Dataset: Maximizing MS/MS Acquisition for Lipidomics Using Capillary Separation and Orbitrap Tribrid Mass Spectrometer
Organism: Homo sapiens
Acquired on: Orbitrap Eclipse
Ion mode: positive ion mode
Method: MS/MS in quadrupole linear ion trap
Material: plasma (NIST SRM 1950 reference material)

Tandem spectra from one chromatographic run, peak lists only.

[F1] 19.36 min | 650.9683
strong (>30%): 382.8260 508.9361 523.8890 550.9631
medium (5-30%): 354.8321 358.9060 382.4310 384.9151 423.0991 424.9621 466.6810 467.0920 473.1890 481.8960 482.2110 487.0490 532.8680 633.1210

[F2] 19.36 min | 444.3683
strong (>30%): 203.0981
medium (5-30%): 71.0340 139.0531 185.0891
weak (<5%): 121.0861 315.1880 409.3970

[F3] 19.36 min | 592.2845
strong (>30%): 480.2520
medium (5-30%): 104.1200 184.0800 368.0090 423.2130 424.1660 479.1970 536.3480
weak (<5%): 61.9640 123.0770 366.9441 535.2250 574.4200

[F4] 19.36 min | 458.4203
strong (>30%): 127.0680 203.1800 402.1900
medium (5-30%): 56.9211 71.0171 74.0040 88.0870 109.1021 139.1340 153.1150 159.0940 181.0720 199.0160 315.1620 345.1970 346.2060 401.3260 402.6510

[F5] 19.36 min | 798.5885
strong (>30%): 184.1100
medium (5-30%): 149.0250 167.0400 407.1800 408.3670 615.5780 739.7010
weak (<5%): 86.0801 104.0930 408.7470 413.1170 521.0651 527.4070 613.3411 614.5161 621.2590 718.0160 780.2760

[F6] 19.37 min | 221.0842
strong (>30%): 149.0820
medium (5-30%): 73.0120 75.0680 91.0260 91.9990 93.0130 177.0830 208.9980
weak (<5%): 57.0310 69.0570 95.0300 97.0841 109.0861 120.9890 123.1351 135.0690 181.0910 210.9440

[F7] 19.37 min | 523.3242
strong (>30%): 463.3520 523.3251
medium (5-30%): 104.1350 183.9881 184.9921 223.0921 301.0040 365.2971 403.2021 505.2670
weak (<5%): 86.0671 105.0350 159.1040 224.0840 225.0541 298.9100 311.2120 381.3081

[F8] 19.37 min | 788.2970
strong (>30%): 311.2331
medium (5-30%): 69.0421 81.1011 83.0640 95.0701 96.0940 97.1031 98.1330 109.1031 111.1411 123.1151 249.1960 250.2720 267.2621 268.2510 293.2290
weak (<5%): 124.0810 311.8200

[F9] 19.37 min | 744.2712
strong (>30%): 490.0121 534.0110
medium (5-30%): 69.0120 73.9760 82.9960 97.1030 111.0840 184.0860 266.1130 287.2350 288.2450 412.8060 427.7550 454.6960 511.8630 538.8770 620.7181 621.0601

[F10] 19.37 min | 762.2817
strong (>30%): 490.0210 534.1301 744.2760
medium (5-30%): 69.0460 83.0810 84.9791 184.0980 210.1771 240.2880 266.0820 284.1280 355.1960
weak (<5%): 73.9781 123.1130 223.0760 301.0361 632.2550 744.7820

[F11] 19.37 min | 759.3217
strong (>30%): 184.0891 282.2990 286.3550 287.2380
medium (5-30%): 81.0360 83.0381 88.9960 95.0790 97.0781 109.1240 170.0390 221.2380 239.2211 299.0190 301.1440 359.0620 429.0940 743.4420

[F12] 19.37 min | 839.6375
strong (>30%): 340.3390 449.4231
medium (5-30%): 123.1070 184.0720 283.2440 413.4080 639.5640
weak (<5%): 100.1071 185.0500 300.3340 312.1080 339.8981 341.1370 366.3550 422.3210 438.0570 438.4520 449.0831

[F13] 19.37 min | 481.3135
strong (>30%): 104.0991 105.0220 168.1040 184.0410 283.2180 341.1851 378.2530 422.2600
medium (5-30%): 83.0950 86.0610 89.0210 123.0940 133.0820 141.9930 177.0470 377.2321 421.5090 464.3290

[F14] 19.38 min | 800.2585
strong (>30%): 184.0330 670.1530 671.1650
medium (5-30%): 124.0520 184.7850 185.1060 267.0970 286.2101 359.1151 498.9231 570.9240 598.1090 599.0591 641.9501 685.1641 742.5261 783.4410
weak (<5%): 716.4200

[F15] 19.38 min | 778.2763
strong (>30%): 109.1060 142.0440 170.0341 387.9130 429.8451 471.8521 489.6691 490.0070 516.8741 582.0490 718.8380 744.3110
medium (5-30%): 80.9720 83.0611 517.6541 546.0331 717.8470 719.2110

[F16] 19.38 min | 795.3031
strong (>30%): 80.9540 109.0490 183.9711 201.0520 489.8120
medium (5-30%): 140.1141 170.0930 192.9780 327.1150 340.1500 363.1530 413.1451 579.1320 595.2800 611.3260 736.5040 758.4360 786.9821

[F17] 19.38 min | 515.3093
strong (>30%): 403.2101 413.3141 459.3340
medium (5-30%): 124.9110 347.1790
weak (<5%): 184.0330 301.1740 458.8300 497.2990

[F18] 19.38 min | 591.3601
strong (>30%): 480.2710 536.3781
medium (5-30%): 103.9781 184.0961 423.1780 424.2250 479.2390
weak (<5%): 123.1500 253.2200 335.0920 367.0820 368.1210 507.3180 574.3380

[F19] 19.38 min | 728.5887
strong (>30%): 89.0890 97.0120 133.1001 184.0851 475.9110 519.9960
medium (5-30%): 68.9670 83.0171 117.0871 125.0120 176.9671 368.3350 399.8530 414.2670 427.1451 468.0771 518.2140 585.2310

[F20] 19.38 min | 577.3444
strong (>30%): 465.2780 521.3511
medium (5-30%): 409.2200 541.4741 559.5290
weak (<5%): 285.2121 315.2341 354.9410 477.3390 521.9241

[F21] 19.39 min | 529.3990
strong (>30%): 183.9870
medium (5-30%): 511.4290
weak (<5%): 86.1090 258.1070 346.2730 417.1841

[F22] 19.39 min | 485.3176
strong (>30%): 429.3230
medium (5-30%): 373.2591

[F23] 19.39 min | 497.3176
strong (>30%): 442.2981
medium (5-30%): 184.1100 386.2271 441.2450
weak (<5%): 105.0800 185.0571 186.1210 385.2031

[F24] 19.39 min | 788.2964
strong (>30%): 83.0750 97.0770 184.0271 268.2600 294.2791 310.3370 311.3210 312.3130 490.0490 534.0300 772.3621
medium (5-30%): 69.0110 81.0591 95.0841 96.0620 98.1180 109.1100 111.1370

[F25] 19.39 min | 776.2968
strong (>30%): 184.0430 468.9070 475.9840 510.8900 520.1300 542.8821 578.9220 716.0681
medium (5-30%): 97.0701 237.2090 294.2621 384.9060 426.7300 427.1090 441.8340 514.7220 564.9271 605.9550

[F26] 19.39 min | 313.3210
strong (>30%): 91.0540 148.9720
medium (5-30%): 56.9881 71.0731 99.0281 270.3011
weak (<5%): 61.0070 85.0900 225.0360

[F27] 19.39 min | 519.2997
strong (>30%): 159.0240 382.3101 519.3010
medium (5-30%): 159.9940 381.3070 460.1670
weak (<5%): 104.0380 123.1540 135.0350 148.9920 166.9240 239.0840 266.2551 298.9680 413.1690 459.2000 463.1780 501.6040

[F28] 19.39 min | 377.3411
strong (>30%): 57.0051 71.0261 335.2050
medium (5-30%): 81.0770 89.0911 109.0340 111.0301 123.1391 133.0980 149.0020 265.0020 317.2110 321.1420 342.3560 359.2371
weak (<5%): 82.9940 97.0650 151.0871

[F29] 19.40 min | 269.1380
strong (>30%): 56.9991 71.0181 85.0250 99.0790 100.0010
medium (5-30%): 42.9301 45.9230 55.0340 55.9500 81.0510 109.0261 111.0890 158.0890 228.2130
weak (<5%): 58.0051 69.0871 97.0540 253.0541

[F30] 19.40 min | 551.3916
strong (>30%): 104.0740 221.1171 222.0470 225.0740 239.0790 240.0641 296.0630 370.1581 492.2940
medium (5-30%): 149.0150 167.0851 167.9410 225.9201 295.1560 299.1640 300.0460 449.3680 533.4190

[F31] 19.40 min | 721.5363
strong (>30%): 340.3181
medium (5-30%): 123.1100 182.0650 184.0780
weak (<5%): 283.0720 366.3381 422.2950

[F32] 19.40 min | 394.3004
strong (>30%): 71.0730 85.0340 149.0140 150.0181 151.0800 152.0180 195.1161
medium (5-30%): 57.0101 57.9600 69.0280 81.0160 83.1180 89.0110 97.0840 109.0510 123.0880 311.3830 377.3210

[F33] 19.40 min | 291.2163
strong (>30%): 56.9180 81.0310 95.0820 109.1170 121.1100 123.1320 151.0930 197.0100 235.0190 249.1281 273.2670
medium (5-30%): 71.0800 83.0280 85.0500 105.0270 137.1581 221.1040 233.2340

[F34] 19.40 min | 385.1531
strong (>30%): 223.1310 224.9660 227.0400 241.1751 300.9701
medium (5-30%): 73.0150 91.0461 149.0860 150.9321 167.0181 221.0880 222.1690 225.9340 228.9990 239.1550 298.8910 331.0730 369.3611

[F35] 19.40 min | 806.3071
strong (>30%): 184.0970 311.2540 574.1770
medium (5-30%): 70.0520 81.0540 95.0480 97.0110 109.1000 111.1410 123.0620 125.0950 185.1780 266.2590 292.1421 489.8120 490.1641 623.4630 770.4581

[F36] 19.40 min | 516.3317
strong (>30%): 404.2581 429.2570 460.3240
medium (5-30%): 85.0801 119.0650 348.3361 403.2640 414.1790 459.1971 481.4240 485.2770
weak (<5%): 201.9600 203.1211 341.2990 373.1910 378.8470 457.2070 460.9550

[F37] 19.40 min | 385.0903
strong (>30%): 221.0741 225.0401 239.0730 356.7760
medium (5-30%): 73.0431 91.1090 99.0520 102.0400 149.0170 167.0470 227.0101 295.0991 299.0800 329.1110 367.2881
weak (<5%): 281.1250 309.1810 313.1161

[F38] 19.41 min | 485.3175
strong (>30%): 430.2930
medium (5-30%): 373.2130 374.1901 429.3000
weak (<5%): 429.8260

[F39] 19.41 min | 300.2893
strong (>30%): 57.0661 71.0411 76.0660
medium (5-30%): 54.9790 68.9601 74.0171 83.0920 85.0851 86.0660 88.0360 97.0930 118.0280 123.0741 281.9430
weak (<5%): 42.9310 102.1160 111.0891 216.1730

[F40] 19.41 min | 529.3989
strong (>30%): 104.0790 184.0771
medium (5-30%): 185.0570 369.3841 429.2640 474.3380 485.2930 512.4590
weak (<5%): 86.0580 347.3100 417.2711 418.2791

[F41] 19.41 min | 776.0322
strong (>30%): 426.6570 468.8960 475.9471 510.9860 520.0190 542.9220 578.9531 715.9940
medium (5-30%): 69.0970 294.2440 311.2731 312.2501 356.8090 427.0100 441.7771 483.7501 514.8610 606.0350

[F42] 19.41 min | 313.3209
strong (>30%): 54.9711 81.1030 91.0490 92.0260 149.0270 150.0430 225.0901
medium (5-30%): 57.0201 58.0090 60.9741 71.0110 72.0430 85.0680 99.0400 271.3260
weak (<5%): 79.0940 86.0461 226.0410

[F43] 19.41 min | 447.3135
strong (>30%): 56.9831 71.0910 73.0711 85.1090 104.9830 149.0211 176.9991 361.0180 391.2971 429.3960
medium (5-30%): 91.0570 99.0170 109.1121 167.0100 225.1230 341.1920 359.0660 360.1120

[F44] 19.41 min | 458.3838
strong (>30%): 109.0740 127.0301 181.0100 199.1180 203.0690 308.3130 385.2791 402.3030
medium (5-30%): 71.0860 149.0740 153.0551 159.0700 185.1040 195.1620 315.2210 367.2431 381.2950 441.4211

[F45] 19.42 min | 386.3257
strong (>30%): 226.0231 386.3221
medium (5-30%): 73.0021 74.0260 90.9661 149.0380 167.0111 218.9611 221.0511 222.0710 225.1360 227.9560 239.1630 240.1091 245.0050 300.0461 313.3100 368.4260

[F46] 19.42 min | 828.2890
strong (>30%): 183.9881 307.1360 768.2870
medium (5-30%): 86.0100 106.9130 323.1370 359.9081 414.1180 425.8240 459.3200 498.2100 498.9071 533.1561 569.2441 571.8130 614.0920 645.6830 671.0820

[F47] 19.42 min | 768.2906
strong (>30%): 310.3040
medium (5-30%): 68.9510 80.9640 83.0320 95.0110 111.0920 123.0780 137.1341 184.0531 268.3101 485.9081
weak (<5%): 71.0011 264.1960 385.2521 530.8980 659.6210 668.6061 724.4700

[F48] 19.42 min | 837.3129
strong (>30%): 71.0781 81.0491 83.0340 95.1130 97.1010 109.0930 123.1651 124.1000 173.0890 183.9810 238.9250 263.1211 308.2701 356.7660 507.1690 654.5260
medium (5-30%): 111.0961 155.1680

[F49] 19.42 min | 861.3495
strong (>30%): 74.0040 184.1050 310.2690
medium (5-30%): 81.0530 82.9660 95.0421 97.0780 103.9980 108.9650 123.1650 151.0910 185.1021 282.3330 292.1670 309.7770 311.0781 507.3931 519.2421

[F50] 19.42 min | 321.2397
strong (>30%): 57.0080 69.0640 81.0601 85.0621 98.8740 109.0581 111.0761 121.0751 123.0930 265.2160 303.2210
medium (5-30%): 71.0680 83.0160 93.0970 97.0590 148.9100 163.0540 181.0820

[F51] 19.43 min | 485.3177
strong (>30%): 431.2721
medium (5-30%): 346.3740 374.1860 375.1211 430.2940
weak (<5%): 157.0780

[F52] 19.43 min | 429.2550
strong (>30%): 317.1681 373.2031
medium (5-30%): 359.0020
weak (<5%): 57.0070 203.1080 204.0901 205.0901 261.0100 372.7670

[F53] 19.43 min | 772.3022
strong (>30%): 490.0400 491.0100 534.0310
medium (5-30%): 69.0340 70.9850 73.9690 83.0270 84.1060 85.0620 97.0600 98.0630 184.1010 239.0380 269.2990 294.2761 295.2600 534.8280 535.1610

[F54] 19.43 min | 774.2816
strong (>30%): 184.1131 310.3280 311.2501
medium (5-30%): 81.0880 83.0810 97.0970 109.0890 123.1110 137.1650 184.9570 250.2740 253.2530 268.2980 296.1820 297.3400 425.7990 509.8921 513.9001

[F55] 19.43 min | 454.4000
strong (>30%): 141.9940
medium (5-30%): 88.0620 419.3620 436.3311
weak (<5%): 69.0510 80.9871 83.0660 85.0080 95.0990 109.1171 170.0691 270.2740 312.9611 341.3801 412.2041 419.6681 437.3960

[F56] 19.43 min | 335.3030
strong (>30%): 55.0190 56.9921 66.9960 68.9840 81.0180 83.0960 95.0750 97.0060 109.0680 111.0601 114.0090 121.1120 123.1210 135.1221 137.0311 301.2900 319.3320
medium (5-30%): 133.1100

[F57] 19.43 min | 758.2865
strong (>30%): 184.0670
medium (5-30%): 299.0790 475.9930 519.9540
weak (<5%): 83.0700 86.0830 225.1680 239.0210 294.2340 355.0651 358.9060 414.8720

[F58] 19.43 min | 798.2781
strong (>30%): 184.1651 430.2330
medium (5-30%): 148.9450 413.2630 429.3470 485.3010 486.3020 780.3750
weak (<5%): 147.1880 202.1140 277.2081 313.3060 314.2861 414.1790 423.2120 430.6730 508.2470 615.5130

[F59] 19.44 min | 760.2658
strong (>30%): 184.0300 282.2380
medium (5-30%): 71.0890 81.0220 82.9300 95.0370 109.1230 127.1010 141.1220 239.2361 264.0480
weak (<5%): 69.0140 97.1330 221.1491 238.2251 286.1861 359.2031 416.9250

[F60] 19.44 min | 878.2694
strong (>30%): 184.0011 590.0240
medium (5-30%): 74.0761 81.0990 82.9950 94.9830 98.0641 109.0070 111.0980 139.9290 154.0931 182.0890 194.2200 212.1621 494.2170 550.4840 605.4210 634.2250

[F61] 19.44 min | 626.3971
strong (>30%): 429.3280 485.3490
medium (5-30%): 148.9830 221.1660 222.0350 223.0121 224.9460 225.9960 226.9380 239.1281 240.1131 241.1640 295.0790 297.1750 299.0251 368.3980 371.0511 373.0610

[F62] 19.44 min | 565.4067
strong (>30%): 104.0841
medium (5-30%): 105.0551 184.0211 409.3340 509.3840
weak (<5%): 86.0910 123.0281 125.0371 185.0840 353.0040 547.3790

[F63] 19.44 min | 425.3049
strong (>30%): 57.0560 257.1030 313.2180 369.3160
medium (5-30%): 66.9170 68.9621 71.0590 81.0421 95.1040 98.9970 121.0230 123.0970 149.0360 164.9981 203.1600 245.1860 389.3611 407.2411

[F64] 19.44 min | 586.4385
strong (>30%): 429.3090 474.2810 485.3200 527.4611 530.3441
medium (5-30%): 85.0550 86.0491 95.0561 100.0970 104.0520 397.2480 418.3440 428.9160 473.3010 529.2291 529.5970
weak (<5%): 425.2521 568.4490

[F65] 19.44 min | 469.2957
strong (>30%): 368.4320 369.4540 397.3460 413.2000
medium (5-30%): 56.9980 95.1230 97.0561 109.0050 110.9930 123.0741 133.0840 142.9510 145.0080 184.1440 313.2090 329.3050 357.0791 451.4560

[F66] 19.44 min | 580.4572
strong (>30%): 366.3800
medium (5-30%): 309.3340
weak (<5%): 81.0490 102.1251 133.0571 184.0031 326.3551 392.3600

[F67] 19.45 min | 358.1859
strong (>30%): 56.9821 98.9721 100.0090 341.2650
medium (5-30%): 55.0171 66.9290 71.0891 72.9891 81.0991 83.0150 85.0110 90.9800 95.0940 97.0520 109.0790 123.1410 177.1640 270.2870

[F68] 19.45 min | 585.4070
strong (>30%): 473.3800 529.3361
medium (5-30%): 100.1391 417.3120 567.3481
weak (<5%): 102.0980 361.1301 413.2500 455.3700 528.8640

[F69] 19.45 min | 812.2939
strong (>30%): 184.1210
medium (5-30%): 163.1670 584.9220 598.0650 612.1480 641.9830 642.3600 654.0901 656.1230 682.2890 726.3620 740.1960 754.2470 796.6320
weak (<5%): 86.1140 125.0890 668.3401 725.9111

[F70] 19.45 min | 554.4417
strong (>30%): 340.3531 413.2170
medium (5-30%): 223.0021 283.2800 354.2300
weak (<5%): 102.0220 169.1211 241.0440 297.2261 299.1031 301.0250 341.0851 354.8860 366.3420 372.9790 422.4060 438.4250 501.5220

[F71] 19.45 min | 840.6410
strong (>30%): 184.1220 227.1850 228.2770
medium (5-30%): 185.0821 340.2180 341.3800 450.1671 451.1551 795.4921
weak (<5%): 85.9530 123.1131 124.0750 126.1581 226.8350 360.3741 371.1561 413.3500 449.4280

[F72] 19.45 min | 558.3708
strong (>30%): 429.2950 485.3281
medium (5-30%): 74.0650 369.3310 373.1000 397.3971
weak (<5%): 59.0340 70.9151 96.9851 100.0290 127.0451 132.0511 155.0681 411.1160 428.7900 502.3421 523.2880 540.7161

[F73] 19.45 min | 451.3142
strong (>30%): 340.2640 362.2630
medium (5-30%): 56.9190 69.0080 71.0410 81.0660 83.0460 95.0360 109.0100 141.0560 148.9641 165.0641 338.9150 339.2980 377.2220 395.3950 415.4210 433.4290

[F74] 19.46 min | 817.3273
strong (>30%): 86.0280 183.9540
medium (5-30%): 96.9560 130.1291 185.1301 217.1650 264.0811 296.3150 413.2270 418.9910 427.2240 524.0970 530.9781 542.1200 543.1071 586.1151 634.3950 799.4270
